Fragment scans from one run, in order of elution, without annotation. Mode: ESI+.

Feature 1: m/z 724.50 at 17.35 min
184.0740 ... 100
227.2021 ... 40
534.2974 ... 28
616.1782 ... 33
617.1777 ... 25
701.1348 ... 27
701.5572 ... 63
702.5631 ... 50
703.5769 ... 56
704.5705 ... 45
707.4084 ... 27
711.4636 ... 49
713.3450 ... 26
717.3865 ... 31
718.3849 ... 30
719.4664 ... 51
720.4518 ... 26
721.3851 ... 34

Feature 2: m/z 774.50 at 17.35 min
503.1132 ... 25
504.1143 ... 25
534.2958 ... 37
616.1736 ... 33
693.2644 ... 27
753.4818 ... 29
754.4512 ... 33
755.3391 ... 25
758.2168 ... 100
759.2168 ... 56
759.2921 ... 26
760.2192 ... 36
761.2064 ... 49
761.4672 ... 27
762.2158 ... 31
762.4266 ... 38
766.3160 ... 26
771.3480 ... 30

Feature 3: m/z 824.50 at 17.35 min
534.3110 ... 35
616.1740 ... 29
800.5479 ... 24
802.5798 ... 28
803.3201 ... 23
804.4132 ... 40
805.3214 ... 42
807.5386 ... 25
808.4716 ... 34
808.5587 ... 25
811.3700 ... 55
812.4940 ... 26
814.3207 ... 21
816.4822 ... 21
817.4056 ... 31
818.3611 ... 100
819.3735 ... 77
820.5643 ... 21

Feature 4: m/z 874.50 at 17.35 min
534.2973 ... 95
602.4744 ... 47
614.1819 ... 51
616.1687 ... 100
685.4293 ... 44
834.5054 ... 61
846.3699 ... 40
850.5760 ... 44
851.5161 ... 53
851.5490 ... 44
856.3912 ... 40
859.3197 ... 36
860.3798 ... 35
860.5425 ... 35
862.4255 ... 49
866.4632 ... 36
871.4619 ... 36
872.4891 ... 43

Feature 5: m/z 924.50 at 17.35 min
534.2979 ... 88
690.3896 ... 53
692.3677 ... 100
694.3720 ... 79
696.3748 ... 56
752.3408 ... 61
768.3086 ... 54
780.2922 ... 67
824.2727 ... 66
884.2178 ... 63
901.4995 ... 48
904.5222 ... 56
906.2675 ... 74
907.2689 ... 64
912.4471 ... 85
915.4924 ... 48
919.6298 ... 67
922.0268 ... 46

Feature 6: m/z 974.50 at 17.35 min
304.3021 ... 53
534.2952 ... 100
692.3870 ... 57
860.2094 ... 42
898.2183 ... 54
914.1715 ... 46
918.1747 ... 44
922.1698 ... 68
928.1552 ... 48
953.3244 ... 69
953.4734 ... 49
957.1407 ... 42
957.4327 ... 42
958.1595 ... 64
958.5099 ... 78
961.5305 ... 76
964.4127 ... 58
964.5193 ... 67

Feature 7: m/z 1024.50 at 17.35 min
534.2933 ... 100
535.2968 ... 46
616.1721 ... 58
708.3522 ... 35
710.3747 ... 43
974.1129 ... 36
1001.5717 ... 41
1003.4909 ... 92
1004.6110 ... 55
1006.5756 ... 37
1006.9232 ... 42
1008.0681 ... 42
1008.5210 ... 65
1010.0665 ... 35
1010.4350 ... 37
1011.6384 ... 37
1015.5323 ... 72
1017.1007 ... 42

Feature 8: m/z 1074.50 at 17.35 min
534.2926 ... 91
972.1117 ... 61
990.1041 ... 62
1054.5233 ... 100
1055.5417 ... 91
1057.7308 ... 55
1058.2643 ... 73
1058.5829 ... 91
1060.2314 ... 55
1060.5488 ... 45
1063.5310 ... 82
1063.7961 ... 73
1068.6309 ... 46
1069.5082 ... 64
1069.6837 ... 82
1070.3535 ... 55
1071.5004 ... 55
1072.7250 ... 64

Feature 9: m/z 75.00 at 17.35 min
51.0239 ... 3
53.0022 ... 16
53.0382 ... 6
54.0396 ... 4
55.0544 ... 4
57.0327 ... 3
58.0328 ... 4
58.0659 ... 4
59.0494 ... 100
60.0431 ... 10
60.0558 ... 3
60.0820 ... 8
61.0318 ... 6
61.0442 ... 3
67.0564 ... 4
69.0442 ... 27
70.0648 ... 7
72.0421 ... 5

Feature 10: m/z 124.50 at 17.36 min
58.0286 ... 9
58.0643 ... 63
59.0489 ... 30
59.0710 ... 22
65.0375 ... 21
72.0798 ... 15
73.0632 ... 26
77.0376 ... 11
81.0495 ... 7
91.0524 ... 8
92.0463 ... 6
93.0538 ... 8
106.0669 ... 9
108.0777 ... 12
114.0904 ... 11
118.0846 ... 100
121.0304 ... 15
122.0943 ... 10

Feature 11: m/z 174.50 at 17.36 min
73.0643 ... 24
105.0719 ... 27
107.0490 ... 22
115.0573 ... 20
120.0826 ... 20
121.0304 ... 22
121.0876 ... 17
133.0668 ... 18
135.0457 ... 39
135.0994 ... 29
149.0244 ... 61
156.0796 ... 26
157.0865 ... 15
158.0990 ... 17
158.1532 ... 100
159.1550 ... 19
162.1113 ... 20
163.0383 ... 23

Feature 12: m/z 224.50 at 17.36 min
55.0556 ... 15
91.0539 ... 24
93.0692 ... 22
121.0641 ... 18
141.0044 ... 15
149.0237 ... 100
159.0674 ... 31
165.0565 ... 33
177.0543 ... 21
177.1271 ... 30
181.1237 ... 15
195.1295 ... 16
203.1417 ... 16
205.1577 ... 86
206.1622 ... 23
207.1665 ... 29
219.1768 ... 22
220.1806 ... 44

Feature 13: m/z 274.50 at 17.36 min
57.0701 ... 5
81.0704 ... 2
95.0865 ... 2
112.8967 ... 2
121.0288 ... 6
121.1016 ... 2
149.0242 ... 100
150.0269 ... 13
201.0495 ... 4
205.0859 ... 7
205.1862 ... 2
223.1317 ... 2
251.2007 ... 2
252.1564 ... 2
256.3023 ... 14
257.3052 ... 3
270.2815 ... 3
270.3139 ... 2

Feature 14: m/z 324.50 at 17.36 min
58.0641 ... 6
91.0529 ... 17
92.0560 ... 2
112.8941 ... 2
212.2360 ... 25
213.2375 ... 4
277.2108 ... 2
285.2104 ... 1
293.2057 ... 2
304.2973 ... 100
305.3009 ... 36
306.3062 ... 4
307.2414 ... 2
309.2418 ... 1
311.2200 ... 2
312.3247 ... 2
314.2321 ... 2
314.3387 ... 2

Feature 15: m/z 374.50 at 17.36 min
85.0291 ... 22
105.0696 ... 36
129.0549 ... 20
149.0213 ... 63
241.1807 ... 16
249.1098 ... 20
296.2898 ... 82
337.2501 ... 19
351.2111 ... 49
352.2190 ... 21
354.2786 ... 17
355.0780 ... 25
356.0762 ... 18
365.2858 ... 24
367.1805 ... 100
368.1894 ... 25
369.1691 ... 51
370.1823 ... 16

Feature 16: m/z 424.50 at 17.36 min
105.0688 ... 76
112.8943 ... 14
121.0633 ... 15
147.0801 ... 25
149.0215 ... 11
179.1083 ... 14
185.1201 ... 12
397.3038 ... 42
400.3408 ... 11
403.1972 ... 15
405.1482 ... 100
406.1466 ... 34
407.1412 ... 57
408.1423 ... 16
409.1684 ... 14
415.2436 ... 11
415.3169 ... 21
421.2348 ... 11

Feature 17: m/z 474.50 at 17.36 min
86.0964 ... 2
104.1066 ... 2
125.0005 ... 3
147.0663 ... 3
184.0736 ... 100
185.0776 ... 10
207.0351 ... 2
221.0870 ... 2
313.2787 ... 4
341.0181 ... 9
342.0201 ... 3
343.0127 ... 3
429.0903 ... 3
430.0930 ... 2
445.1249 ... 4
446.1236 ... 2
454.2933 ... 2
467.1818 ... 3

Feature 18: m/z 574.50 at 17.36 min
184.0742 ... 22
339.2860 ... 35
446.1705 ... 9
542.1919 ... 17
543.2147 ... 29
552.3428 ... 11
553.3192 ... 14
555.2328 ... 10
556.2130 ... 11
558.2888 ... 20
559.2918 ... 16
559.4503 ... 10
560.1886 ... 19
563.3262 ... 12
569.4323 ... 10
570.3477 ... 100
571.3516 ... 37
572.3553 ... 9

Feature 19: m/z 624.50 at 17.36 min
221.0846 ... 9
281.0535 ... 8
339.2899 ... 10
355.0706 ... 34
356.0686 ... 10
534.3008 ... 11
543.2328 ... 8
557.1626 ... 12
605.3454 ... 9
608.3015 ... 15
610.1846 ... 41
611.1832 ... 32
612.1865 ... 23
613.1835 ... 8
614.1848 ... 11
616.1793 ... 100
617.1742 ... 44
618.1844 ... 13

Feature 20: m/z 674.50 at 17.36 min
184.0726 ... 15
227.1979 ... 19
329.1512 ... 13
341.0176 ... 12
429.0844 ... 19
534.2999 ... 12
616.1839 ... 100
617.1808 ... 54
618.1799 ... 17
653.4327 ... 13
654.1369 ... 25
657.3101 ... 12
657.3826 ... 12
663.4012 ... 17
664.4324 ... 13
667.9465 ... 13
668.4055 ... 16
672.4318 ... 10

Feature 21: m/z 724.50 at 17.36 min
184.0728 ... 58
227.2020 ... 28
534.3002 ... 32
655.1440 ... 28
701.1552 ... 31
701.5547 ... 100
702.5642 ... 24
703.3405 ... 25
703.5659 ... 84
704.5812 ... 37
705.5876 ... 21
707.4297 ... 48
710.4144 ... 25
711.4353 ... 22
715.3911 ... 27
719.4680 ... 27
720.4512 ... 28
724.4900 ... 23

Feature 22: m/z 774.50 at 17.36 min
534.2899 ... 36
616.1697 ... 34
745.4834 ... 46
751.5903 ... 35
752.4669 ... 41
753.4661 ... 64
754.4565 ... 45
755.3851 ... 39
758.2277 ... 100
759.2155 ... 84
760.2204 ... 81
761.2047 ... 50
763.4921 ... 77
765.4857 ... 35
767.3304 ... 38
768.4645 ... 33
770.5109 ... 33
772.4402 ... 39

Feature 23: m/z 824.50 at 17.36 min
227.2021 ... 28
534.2874 ... 44
783.3161 ... 45
802.6198 ... 25
805.2855 ... 24
807.4548 ... 24
807.5278 ... 27
809.4890 ... 23
810.5143 ... 29
811.4091 ... 28
813.4747 ... 28
815.5383 ... 33
816.4431 ... 36
818.3638 ... 100
818.9941 ... 23
819.3499 ... 38
820.3564 ... 24
821.3776 ... 31

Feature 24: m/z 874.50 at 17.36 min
534.2974 ... 93
616.1941 ... 87
671.4424 ... 54
675.4247 ... 68
676.4140 ... 63
678.4052 ... 50
834.4745 ... 60
850.9647 ... 92
852.4825 ... 86
852.6080 ... 61
856.5367 ... 76
859.2994 ... 51
862.3795 ... 51
862.5419 ... 100
867.4778 ... 51
868.6012 ... 51
871.5018 ... 90
872.9901 ... 70

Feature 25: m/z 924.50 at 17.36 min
468.5730 ... 56
534.2991 ... 72
617.1780 ... 47
692.3661 ... 87
694.3666 ... 45
698.3733 ... 53
754.3408 ... 63
766.3066 ... 100
842.2220 ... 82
853.3770 ... 52
882.2184 ... 47
890.1904 ... 51
903.0317 ... 84
906.2667 ... 60
906.5307 ... 45
915.5332 ... 58
916.9066 ... 48
919.5726 ... 46

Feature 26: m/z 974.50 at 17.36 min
304.3003 ... 41
534.2947 ... 100
710.3352 ... 39
842.2582 ... 36
898.1888 ... 44
934.1545 ... 45
951.4693 ... 41
952.1198 ... 38
952.9156 ... 39
957.4380 ... 50
957.5490 ... 62
958.5737 ... 39
959.5596 ... 43
963.4941 ... 35
965.1584 ... 39
967.4227 ... 48
967.5378 ... 52
968.1560 ... 39

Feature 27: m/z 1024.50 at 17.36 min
534.2914 ... 100
535.2917 ... 59
616.1767 ... 93
958.1585 ... 48
960.1284 ... 34
1002.0757 ... 35
1002.5678 ... 46
1003.5762 ... 74
1004.1101 ... 49
1006.6607 ... 63
1007.3823 ... 42
1008.0639 ... 46
1009.5795 ... 42
1010.0674 ... 42
1010.5005 ... 56
1012.0864 ... 39
1013.4707 ... 56
1018.5019 ... 42

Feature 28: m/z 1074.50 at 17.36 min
475.2255 ... 22
534.2872 ... 85
547.2990 ... 28
980.1595 ... 53
994.0916 ... 41
1051.2791 ... 42
1054.5327 ... 42
1055.8033 ... 33
1057.5649 ... 100
1058.3108 ... 33
1062.6050 ... 33
1063.5292 ... 25
1065.4990 ... 34
1065.6506 ... 28
1065.9503 ... 44
1067.6385 ... 44
1068.4827 ... 39
1069.5543 ... 42

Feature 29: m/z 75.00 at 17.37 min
52.9999 ... 5
53.0394 ... 7
56.0509 ... 4
58.0308 ... 6
58.0653 ... 4
59.0485 ... 100
60.0490 ... 12
60.0796 ... 4
61.0270 ... 6
61.0391 ... 3
62.0156 ... 1
65.0367 ... 5
67.0533 ... 3
67.9917 ... 2
69.0447 ... 13
70.0643 ... 8
72.0774 ... 2
73.0614 ... 1

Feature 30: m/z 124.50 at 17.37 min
55.0543 ... 8
58.0658 ... 65
59.0491 ... 27
59.0731 ... 17
65.0392 ... 21
72.0812 ... 18
73.0655 ... 17
79.0546 ... 9
91.0552 ... 13
107.0742 ... 10
108.0776 ... 8
114.0927 ... 8
115.0668 ... 6
118.0874 ... 100
119.0876 ... 7
121.0304 ... 18
121.0765 ... 7
122.0992 ... 12

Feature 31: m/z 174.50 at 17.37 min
55.0551 ... 15
73.0661 ... 20
93.0637 ... 15
107.0518 ... 17
117.0598 ... 14
133.0659 ... 22
135.0429 ... 52
135.1003 ... 26
149.0248 ... 73
151.1118 ... 15
152.1451 ... 20
157.0826 ... 17
158.0975 ... 13
158.1557 ... 100
159.1602 ... 14
161.0999 ... 22
163.0401 ... 27
170.1004 ... 15

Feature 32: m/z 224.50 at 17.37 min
73.0629 ... 15
77.0375 ... 17
93.0683 ... 24
129.0673 ... 16
133.0971 ... 15
148.0813 ... 22
149.0227 ... 100
159.0645 ... 28
161.0938 ... 16
165.0525 ... 21
177.0514 ... 23
177.1273 ... 18
205.1588 ... 96
207.1676 ... 19
209.1680 ... 15
217.1120 ... 27
219.1699 ... 18
220.1815 ... 40

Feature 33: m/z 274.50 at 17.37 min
57.0689 ... 3
81.0695 ... 1
112.8932 ... 2
121.0276 ... 4
149.0229 ... 100
150.0255 ... 13
161.0958 ... 1
197.1180 ... 1
201.0471 ... 2
205.0849 ... 7
207.1119 ... 2
223.1061 ... 1
239.1505 ... 2
251.2045 ... 1
256.3000 ... 10
257.3055 ... 1
270.2790 ... 3
271.1948 ... 2

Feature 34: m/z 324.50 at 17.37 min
58.0644 ... 5
91.0527 ... 17
112.8939 ... 2
114.8911 ... 1
155.0676 ... 2
199.1685 ... 1
212.2370 ... 22
213.2413 ... 4
293.2077 ... 2
303.3385 ... 3
304.2991 ... 100
305.3024 ... 37
306.3080 ... 5
311.2172 ... 3
312.3232 ... 2
314.3396 ... 2
317.1103 ... 2
321.2614 ... 2

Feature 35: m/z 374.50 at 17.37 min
85.0269 ... 17
105.0680 ... 32
129.0549 ... 19
149.0233 ... 38
249.1116 ... 15
296.2966 ... 57
341.1017 ... 15
351.2164 ... 51
352.2227 ... 13
355.0717 ... 40
356.0797 ... 14
365.2921 ... 15
367.1911 ... 100
367.2494 ... 15
369.1738 ... 34
370.1836 ... 17
371.1095 ... 14
371.2278 ... 16

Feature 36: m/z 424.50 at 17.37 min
105.0694 ... 71
112.8947 ... 11
121.0636 ... 18
147.0778 ... 17
179.1062 ... 12
221.0840 ... 12
379.3047 ... 13
385.2978 ... 13
397.3117 ... 24
398.3069 ... 10
403.2065 ... 19
405.1465 ... 100
406.1487 ... 31
407.1420 ... 60
408.1387 ... 19
409.1931 ... 16
415.3203 ... 20
419.3193 ... 9

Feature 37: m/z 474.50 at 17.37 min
104.1063 ... 4
184.0730 ... 100
185.0762 ... 8
313.2732 ... 5
341.0169 ... 7
342.0186 ... 3
369.1253 ... 3
429.0896 ... 7
430.0891 ... 3
445.1198 ... 12
446.1219 ... 7
447.1246 ... 3
454.2854 ... 6
459.2832 ... 3
460.1968 ... 3
462.1518 ... 3
467.1849 ... 4
471.2871 ... 3

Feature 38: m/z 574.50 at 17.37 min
184.0736 ... 22
339.2852 ... 36
499.2169 ... 14
542.1951 ... 18
543.2166 ... 27
550.6343 ... 13
555.2301 ... 21
555.3300 ... 12
558.2957 ... 38
559.3024 ... 15
560.2064 ... 15
561.2183 ... 15
561.3214 ... 20
561.4655 ... 12
563.3249 ... 27
569.3459 ... 17
570.3624 ... 100
571.3581 ... 40

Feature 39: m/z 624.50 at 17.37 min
221.0870 ... 8
281.0533 ... 7
355.0702 ... 25
356.0729 ... 10
534.2948 ... 6
557.1710 ... 9
598.1674 ... 8
608.3120 ... 10
610.1895 ... 36
610.4236 ... 6
611.1871 ... 30
612.1821 ... 18
613.1834 ... 6
614.1837 ... 10
616.1813 ... 100
617.1771 ... 45
618.1831 ... 11
619.3836 ... 9

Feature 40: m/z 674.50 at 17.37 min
227.2008 ... 17
329.1391 ... 20
341.0170 ... 19
429.0868 ... 28
431.0922 ... 16
543.2059 ... 18
616.1724 ... 100
617.1799 ... 53
618.1877 ... 17
653.4288 ... 13
654.1278 ... 26
655.1243 ... 16
657.3574 ... 13
661.2803 ... 19
661.3627 ... 13
663.4104 ... 13
669.4131 ... 11
672.1458 ... 12

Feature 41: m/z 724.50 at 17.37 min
184.0727 ... 99
227.1997 ... 45
304.2990 ... 27
534.2988 ... 35
616.1656 ... 49
617.1869 ... 26
701.3568 ... 32
701.5495 ... 100
702.5719 ... 34
703.5825 ... 62
704.5623 ... 42
707.4348 ... 37
712.4014 ... 35
713.2255 ... 34
717.3918 ... 31
718.4972 ... 52
719.4719 ... 30
720.4018 ... 26

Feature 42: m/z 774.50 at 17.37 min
184.0730 ... 50
616.1821 ... 45
617.1686 ... 43
753.2895 ... 38
753.4922 ... 92
754.4780 ... 45
755.4866 ... 37
757.3722 ... 39
758.2340 ... 100
759.2173 ... 60
759.4727 ... 38
760.2222 ... 76
761.2017 ... 39
762.4185 ... 58
763.4974 ... 84
764.4725 ... 51
766.4492 ... 42
768.4600 ... 45

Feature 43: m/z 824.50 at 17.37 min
534.3001 ... 38
535.3071 ... 19
616.1768 ... 26
624.6382 ... 21
783.3178 ... 20
801.5924 ... 23
803.5977 ... 21
806.5211 ... 22
807.5421 ... 31
810.4869 ... 26
811.4623 ... 22
812.5209 ... 21
813.4767 ... 30
817.4918 ... 29
818.3555 ... 100
818.4004 ... 25
819.3592 ... 34
819.4019 ... 20

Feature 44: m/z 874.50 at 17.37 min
534.3005 ... 70
546.5057 ... 65
560.4977 ... 87
575.2183 ... 48
616.1787 ... 78
628.5326 ... 50
666.5020 ... 49
676.3895 ... 59
678.3817 ... 59
857.4614 ... 66
858.3625 ... 55
860.4325 ... 74
862.5474 ... 55
863.3679 ... 51
866.5554 ... 59
868.5376 ... 52
871.5042 ... 100
872.5333 ... 48

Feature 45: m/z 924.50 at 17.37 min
534.2942 ... 99
636.4200 ... 66
690.3810 ... 100
692.3944 ... 77
694.3742 ... 60
696.3790 ... 72
708.3259 ... 58
710.3505 ... 55
770.3150 ... 54
810.3215 ... 56
812.2856 ... 62
824.2665 ... 66
840.2635 ... 73
903.5102 ... 59
908.2792 ... 59
912.3100 ... 59
917.4871 ... 66
922.5874 ... 66

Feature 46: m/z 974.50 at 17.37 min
304.3006 ... 74
534.2911 ... 100
636.4167 ... 64
710.3440 ... 53
770.2993 ... 52
840.2376 ... 60
900.2128 ... 56
902.1923 ... 50
918.1869 ... 68
953.3959 ... 81
954.2112 ... 52
957.4518 ... 78
957.5319 ... 61
965.4251 ... 70
966.5461 ... 53
968.5911 ... 70
970.1539 ... 62
972.1328 ... 70

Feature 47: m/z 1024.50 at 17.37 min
534.2878 ... 89
616.1800 ... 56
634.4213 ... 76
808.3058 ... 40
996.9780 ... 54
1000.8344 ... 45
1001.4969 ... 50
1002.5164 ... 41
1005.4907 ... 68
1006.1088 ... 45
1009.3814 ... 81
1010.0321 ... 54
1012.6528 ... 72
1015.5749 ... 41
1017.4377 ... 45
1018.6877 ... 36
1019.6641 ... 36
1020.5251 ... 100

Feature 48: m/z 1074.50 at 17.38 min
112.8967 ... 39
530.2041 ... 60
534.2946 ... 77
692.3679 ... 32
978.1499 ... 54
982.1359 ... 38
1053.6600 ... 48
1054.3438 ... 32
1054.7532 ... 44
1056.3257 ... 100
1056.5038 ... 96
1058.2543 ... 40
1061.4082 ... 40
1061.5922 ... 32
1063.1296 ... 40
1065.8296 ... 32
1066.5859 ... 32
1069.4843 ... 61

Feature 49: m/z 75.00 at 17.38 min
51.0231 ... 2
53.0026 ... 5
53.0393 ... 4
55.0548 ... 3
56.0484 ... 9
58.0261 ... 2
59.0493 ... 100
60.0455 ... 7
60.0787 ... 4
61.0342 ... 12
67.0549 ... 3
69.0448 ... 13
70.0649 ... 2
72.0785 ... 3
73.0622 ... 3

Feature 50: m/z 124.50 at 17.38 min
55.0541 ... 9
58.0656 ... 69
59.0491 ... 29
59.0720 ... 23
65.0387 ... 18
72.0820 ... 15
73.0658 ... 17
77.0391 ... 7
80.0499 ... 7
91.0552 ... 11
93.0579 ... 8
108.0829 ... 9
109.0111 ... 6
114.0938 ... 8
118.0872 ... 100
119.0896 ... 8
121.0314 ... 15
122.0972 ... 14

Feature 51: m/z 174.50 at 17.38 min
65.0382 ... 16
73.0655 ... 23
77.0395 ... 20
93.0664 ... 17
102.0920 ... 18
105.0681 ... 27
107.0498 ... 26
117.0624 ... 19
133.0657 ... 31
135.0448 ... 51
135.1111 ... 26
149.0258 ... 97
158.0980 ... 28
158.1543 ... 100
161.0969 ... 20
162.1107 ... 28
163.0395 ... 27
171.1529 ... 23

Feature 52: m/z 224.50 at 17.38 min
77.0374 ... 17
91.0525 ... 19
93.0695 ... 17
119.0824 ... 17
129.0692 ... 22
149.0211 ... 100
150.0265 ... 19
159.0654 ... 23
165.0536 ... 33
177.0535 ... 33
177.1260 ... 21
201.1093 ... 16
205.1577 ... 81
207.0295 ... 17
214.0883 ... 23
217.1065 ... 21
219.1779 ... 29
220.1826 ... 50

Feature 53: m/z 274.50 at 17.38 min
57.0704 ... 3
112.8938 ... 2
121.0299 ... 5
133.0930 ... 2
149.0236 ... 100
150.0266 ... 16
151.0307 ... 2
155.0916 ... 2
197.1164 ... 2
201.0479 ... 3
205.0841 ... 7
206.0890 ... 2
217.1187 ... 2
219.1753 ... 2
251.1913 ... 3
256.3016 ... 12
257.3038 ... 2
270.3129 ... 4

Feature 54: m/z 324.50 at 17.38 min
58.0645 ... 5
91.0533 ... 21
112.8954 ... 2
155.0717 ... 3
212.2374 ... 26
213.2401 ... 5
277.2201 ... 2
293.2156 ... 3
295.2276 ... 2
304.3004 ... 100
305.3040 ... 37
306.3093 ... 4
307.2367 ... 3
311.2214 ... 5
312.3357 ... 2
314.3437 ... 3
317.1148 ... 3
320.2887 ... 2

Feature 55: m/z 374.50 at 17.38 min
85.0276 ... 22
105.0706 ... 45
112.8960 ... 16
121.0648 ... 19
129.0558 ... 16
149.0246 ... 69
249.1133 ... 28
296.2966 ... 53
297.3022 ... 17
351.2160 ... 43
352.2187 ... 19
355.0706 ... 16
365.1519 ... 19
365.2917 ... 16
367.1916 ... 100
368.1905 ... 15
369.1713 ... 61
371.2332 ... 15

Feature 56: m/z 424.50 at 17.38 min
105.0687 ... 89
106.0705 ... 14
112.8949 ... 16
113.0591 ... 13
121.0645 ... 22
147.0768 ... 17
149.0213 ... 15
179.1067 ... 18
297.2948 ... 13
397.3112 ... 28
400.3355 ... 15
403.2020 ... 19
404.2535 ... 14
405.1437 ... 100
406.1535 ... 36
407.1353 ... 69
408.2605 ... 15
415.3155 ... 30

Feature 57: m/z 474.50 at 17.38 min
147.0648 ... 3
184.0734 ... 100
185.0750 ... 10
295.1006 ... 3
313.2743 ... 13
341.0205 ... 10
413.2963 ... 3
427.3253 ... 3
429.0927 ... 8
430.0894 ... 5
436.2859 ... 4
445.1206 ... 12
446.1245 ... 4
447.1198 ... 3
454.2934 ... 10
455.3008 ... 3
466.2955 ... 3
467.1838 ... 5

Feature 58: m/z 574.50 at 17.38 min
184.0750 ... 20
339.2877 ... 45
542.1919 ... 18
543.2207 ... 23
544.2313 ... 14
552.3458 ... 11
555.2355 ... 16
558.3040 ... 22
559.3057 ... 14
560.2039 ... 15
561.3318 ... 12
561.4881 ... 12
563.3092 ... 24
567.1714 ... 20
569.2010 ... 14
569.3105 ... 12
570.3610 ... 100
571.3626 ... 34

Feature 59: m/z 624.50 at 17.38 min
221.0829 ... 9
281.0484 ... 6
339.2865 ... 6
355.0696 ... 27
356.0711 ... 13
557.1605 ... 8
598.1542 ... 10
608.3139 ... 13
609.3362 ... 9
610.1830 ... 52
611.1854 ... 31
612.1818 ... 21
613.1779 ... 9
614.1929 ... 15
616.1746 ... 100
617.1746 ... 43
618.1888 ... 9
620.3846 ... 11

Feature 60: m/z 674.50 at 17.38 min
184.0732 ... 13
227.2005 ... 22
329.1516 ... 15
355.0714 ... 16
429.0943 ... 19
431.0943 ... 13
534.2884 ... 12
610.1389 ... 12
614.1942 ... 16
616.1769 ... 100
617.1800 ... 54
653.4244 ... 20
654.1379 ... 20
657.3298 ... 11
661.2875 ... 29
664.4193 ... 12
665.4411 ... 11
667.1990 ... 13

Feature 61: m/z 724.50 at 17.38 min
184.0725 ... 81
701.1414 ... 38
701.3285 ... 32
701.3754 ... 32
701.5544 ... 82
702.5479 ... 65
703.5700 ... 100
704.5765 ... 47
705.1685 ... 38
706.5031 ... 34
708.4319 ... 35
711.4936 ... 35
712.4060 ... 35
713.3568 ... 49
715.2346 ... 36
716.4728 ... 43
718.3813 ... 39
719.4827 ... 38

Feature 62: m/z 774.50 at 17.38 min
608.2979 ... 25
616.1714 ... 31
693.2803 ... 35
753.4800 ... 85
754.4987 ... 30
755.4532 ... 34
756.4650 ... 42
757.4933 ... 25
758.2214 ... 100
759.2166 ... 97
759.4609 ... 28
760.2123 ... 44
761.2194 ... 45
762.4122 ... 29
762.5648 ... 33
768.3130 ... 25
768.4760 ... 35
771.2403 ... 30

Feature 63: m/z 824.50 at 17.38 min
530.2188 ... 18
534.2955 ... 28
784.3117 ... 20
800.4685 ... 13
800.5806 ... 15
802.4760 ... 17
802.5839 ... 16
806.5703 ... 16
807.4883 ... 22
808.4986 ... 25
809.3949 ... 18
811.3395 ... 20
811.4981 ... 18
813.3442 ... 19
818.0881 ... 16
818.3517 ... 100
819.3688 ... 33
820.3584 ... 17

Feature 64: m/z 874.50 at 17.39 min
304.3032 ... 36
482.5511 ... 39
534.2942 ... 54
544.5186 ... 54
602.4868 ... 34
614.4468 ... 35
616.1816 ... 100
652.5068 ... 34
837.4032 ... 41
853.3740 ... 57
854.5005 ... 49
856.4548 ... 50
859.5514 ... 60
860.4993 ... 43
865.4605 ... 41
870.5394 ... 52
872.3750 ... 33
872.5134 ... 42

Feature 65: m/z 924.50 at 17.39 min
530.2084 ... 50
534.2879 ... 67
692.3818 ... 93
694.3736 ... 77
712.3484 ... 66
750.3514 ... 58
754.3209 ... 85
802.4145 ... 74
901.5235 ... 87
903.4432 ... 76
903.9236 ... 66
904.5547 ... 79
905.5800 ... 50
906.2546 ... 100
911.4848 ... 53
914.9651 ... 74
915.5300 ... 64
916.5749 ... 50

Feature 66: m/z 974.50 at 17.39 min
304.3002 ... 36
534.2943 ... 37
616.1758 ... 38
694.3835 ... 41
710.3395 ... 70
840.2354 ... 45
860.1810 ... 37
900.2006 ... 38
916.1886 ... 38
920.1669 ... 59
957.5303 ... 63
961.4449 ... 35
961.5485 ... 46
962.1582 ... 44
963.4837 ... 42
966.5586 ... 100
967.5739 ... 57
969.4846 ... 39

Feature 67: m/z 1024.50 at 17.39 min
534.3029 ... 80
616.1755 ... 96
708.3635 ... 44
956.1693 ... 52
970.0908 ... 59
1006.0837 ... 43
1006.4626 ... 66
1010.0877 ... 100
1010.5850 ... 40
1013.4501 ... 97
1014.0720 ... 77
1015.6526 ... 46
1016.5009 ... 83
1018.1453 ... 43
1018.6039 ... 40
1020.1732 ... 40
1020.5313 ... 53
1021.8976 ... 53

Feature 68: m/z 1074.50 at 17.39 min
112.8988 ... 38
114.8920 ... 29
534.3033 ... 65
535.2973 ... 47
536.2889 ... 71
946.1856 ... 36
1054.8987 ... 25
1055.6327 ... 25
1057.4431 ... 75
1059.5089 ... 25
1060.6051 ... 33
1064.9077 ... 33
1065.5941 ... 25
1065.6913 ... 33
1065.9153 ... 33
1067.1809 ... 25
1068.7963 ... 25
1070.4174 ... 100

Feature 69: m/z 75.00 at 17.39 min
50.0160 ... 3
51.0229 ... 2
53.0017 ... 14
53.0379 ... 6
55.0542 ... 1
56.0520 ... 4
58.0596 ... 6
59.0497 ... 100
60.0456 ... 6
60.0810 ... 8
61.0309 ... 6
61.0475 ... 1
63.9998 ... 1
65.0371 ... 2
69.0443 ... 21
70.0461 ... 2
70.0653 ... 9
72.0815 ... 7

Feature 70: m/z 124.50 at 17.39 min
55.0545 ... 7
58.0657 ... 72
59.0489 ... 28
59.0720 ... 17
65.0386 ... 18
72.0801 ... 8
73.0634 ... 19
77.0370 ... 9
79.0546 ... 15
91.0520 ... 10
93.0264 ... 9
93.0662 ... 7
107.0698 ... 14
108.0807 ... 15
109.0128 ... 9
118.0864 ... 100
121.0271 ... 12
122.0965 ... 17

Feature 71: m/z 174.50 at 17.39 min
73.0641 ... 23
93.0615 ... 21
105.0682 ... 17
107.0481 ... 19
121.0305 ... 13
132.0748 ... 14
133.0658 ... 18
135.0420 ... 38
135.1071 ... 16
136.0461 ... 14
149.0228 ... 60
149.1159 ... 13
152.1404 ... 17
157.0845 ... 15
158.0964 ... 22
158.1524 ... 100
162.1087 ... 15
163.0380 ... 23

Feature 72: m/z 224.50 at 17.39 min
73.0639 ... 24
77.0361 ... 18
91.0529 ... 20
93.0677 ... 31
95.0844 ... 27
119.0833 ... 15
143.0865 ... 15
149.0230 ... 100
159.0650 ... 41
165.0574 ... 18
173.0826 ... 25
203.0614 ... 15
205.1593 ... 86
207.1640 ... 21
217.1080 ... 16
219.1765 ... 29
220.1773 ... 27
222.1143 ... 16

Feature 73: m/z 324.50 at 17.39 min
58.0650 ... 4
91.0540 ... 12
92.0579 ... 2
112.8943 ... 3
133.0900 ... 2
155.0735 ... 3
212.2376 ... 23
213.2425 ... 5
293.2097 ... 2
301.1441 ... 2
303.3399 ... 2
304.3001 ... 100
305.2123 ... 3
305.3039 ... 40
306.3033 ... 5
311.2186 ... 5
312.3318 ... 2
314.3437 ... 3

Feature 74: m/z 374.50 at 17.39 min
73.0466 ... 17
85.0290 ... 44
105.0703 ... 67
112.8970 ... 19
121.0648 ... 24
129.0557 ... 18
149.0235 ... 70
185.0930 ... 18
249.1124 ... 22
266.9978 ... 27
296.2948 ... 81
351.2135 ... 71
352.2144 ... 20
366.2928 ... 19
367.1870 ... 100
367.2399 ... 18
369.1703 ... 53
371.3175 ... 18

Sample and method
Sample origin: Homo sapiens
MS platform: TripleTOF 5600+
Study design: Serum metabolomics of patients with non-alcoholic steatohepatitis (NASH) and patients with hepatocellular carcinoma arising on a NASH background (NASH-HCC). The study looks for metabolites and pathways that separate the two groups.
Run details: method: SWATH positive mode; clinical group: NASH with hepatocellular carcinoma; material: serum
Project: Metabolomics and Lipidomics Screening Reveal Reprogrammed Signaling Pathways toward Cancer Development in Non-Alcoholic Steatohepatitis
